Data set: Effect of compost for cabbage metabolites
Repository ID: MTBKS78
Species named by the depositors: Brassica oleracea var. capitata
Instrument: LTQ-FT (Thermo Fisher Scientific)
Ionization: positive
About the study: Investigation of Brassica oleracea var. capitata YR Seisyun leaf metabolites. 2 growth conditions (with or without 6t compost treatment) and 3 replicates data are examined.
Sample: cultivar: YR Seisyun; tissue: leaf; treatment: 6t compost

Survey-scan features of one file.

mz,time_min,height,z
376.021,44.71,1.6e4,-
335.258,44.71,1.2e4,-
1125.613,44.71,1.1e4,-
707.439,44.71,8.6e3,-
477.310,44.74,1.4e4,-
955.648,44.74,1.2e4,-
915.604,44.74,1.2e4,-
610.296,44.74,1.2e4,-
629.193,44.74,1.2e4,-
955.671,44.74,1.0e4,-
725.439,44.74,9.4e3,-
266.232,44.77,2.7e4,-
834.522,44.77,1.7e4,-
1104.706,44.77,1.3e4,-
1219.778,44.77,1.3e4,-
610.306,44.77,1.1e4,-
1146.755,44.77,1.0e4,-
727.328,44.77,9.8e3,-
1142.661,44.77,9.5e3,-
725.474,44.77,7.7e3,-
551.329,44.77,7.3e3,-
775.520,44.81,2.1e4,-
1279.207,44.81,1.9e4,-
1495.833,44.81,1.8e4,-
728.365,44.81,1.2e4,-
954.558,44.84,4.3e4,1
1132.739,44.84,3.9e4,-
658.416,44.84,2.4e4,-
1118.649,44.84,2.4e4,1
1101.616,44.84,1.6e4,-
593.381,44.84,1.3e4,-
776.499,44.84,1.0e4,-
1118.791,44.84,9.8e3,-
341.251,44.84,9.3e3,-
613.458,44.88,3.6e4,1
959.570,44.88,2.6e4,-
188.019,44.88,2.6e4,-
623.379,44.88,1.8e4,-
477.292,44.88,1.2e4,-
477.298,44.88,1.1e4,-
712.491,44.88,8.7e3,-
614.509,44.88,8.4e3,-
309.997,44.95,2.2e4,-
613.472,44.95,1.9e4,-
555.175,44.95,1.5e4,-
235.186,44.95,1.2e4,-
1134.744,44.95,1.0e4,-
595.472,44.98,1.6e4,-
376.021,44.98,1.4e4,-
810.938,44.98,1.2e4,-
1124.540,44.98,8.2e3,-
723.459,45.01,8.5e3,-
306.735,45.01,7.6e3,-
579.365,45.05,3.0e4,-
818.914,45.05,1.3e4,-
405.196,45.05,8.2e3,-
537.148,45.08,1.1e4,-
727.510,45.08,7.9e3,-
561.818,45.12,1.2e4,-
835.518,45.12,1.2e4,-
726.391,45.12,9.0e3,-
382.029,45.15,3.6e4,-
380.038,45.15,2.0e4,-
1140.572,45.15,1.1e4,-
235.165,45.15,9.4e3,-
308.000,45.18,2.8e4,-
850.544,45.18,1.7e4,-
188.021,45.18,1.0e4,-
697.480,45.22,1.3e4,-
1125.726,45.22,9.2e3,-
1278.705,45.25,1.1e4,-
610.306,45.25,9.2e3,-
117.591,45.25,7.5e3,-
189.018,45.29,1.5e4,-
1146.755,45.29,1.2e4,-
718.573,45.32,1.2e4,-
1121.731,45.36,1.8e4,-
700.462,45.36,1.2e4,-
726.377,45.36,1.1e4,-
707.450,45.36,9.5e3,-
709.497,45.36,9.0e3,-
188.019,45.39,2.7e4,-
117.589,45.39,1.7e4,-
1118.764,45.39,1.4e4,-
707.434,45.39,1.1e4,-
1123.717,45.42,3.0e4,-
716.553,45.42,1.4e4,-
376.021,45.42,1.3e4,-
756.515,45.42,8.6e3,-
810.455,45.42,7.7e3,-
617.514,45.46,2.1e4,-
470.357,45.46,1.7e4,-
958.646,45.46,1.7e4,-
266.232,45.49,2.8e4,-
707.481,45.49,7.8e3,-
975.547,45.49,7.7e3,-
716.534,45.53,1.4e4,1
381.035,45.56,3.9e4,-
309.997,45.56,2.3e4,-
327.271,45.56,2.1e4,-
